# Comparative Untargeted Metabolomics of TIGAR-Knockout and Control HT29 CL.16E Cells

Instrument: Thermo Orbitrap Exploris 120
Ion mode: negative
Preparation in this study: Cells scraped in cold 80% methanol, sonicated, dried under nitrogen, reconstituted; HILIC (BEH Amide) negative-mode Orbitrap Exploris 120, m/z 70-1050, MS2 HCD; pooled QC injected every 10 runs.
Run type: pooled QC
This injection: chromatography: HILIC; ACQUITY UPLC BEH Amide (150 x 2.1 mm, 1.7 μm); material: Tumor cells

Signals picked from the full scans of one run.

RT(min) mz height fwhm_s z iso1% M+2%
9.20 336.8985 8.6e4 29 - - -
9.23 160.0377 1.5e5 3 - - -
9.31 161.0217 9.2e4 3 - - -
9.32 160.0377 1.5e5 3 - - -
9.40 160.0377 1.5e5 3 - - -
9.40 161.0217 9.0e4 3 - - -
9.50 160.0376 1.6e5 3 - - -
9.50 161.0217 9.4e4 3 - - -
9.57 161.0217 9.0e4 5 - - -
9.59 160.0377 1.6e5 4 - - -
9.68 160.0377 1.5e5 2 - - -
9.68 161.0217 9.3e4 2 - - -
9.74 160.0376 1.4e5 2 - - -
9.75 161.0218 9.9e4 1 - - -
9.83 160.0377 1.5e5 1 - - -
9.83 161.0217 8.6e4 2 - - -
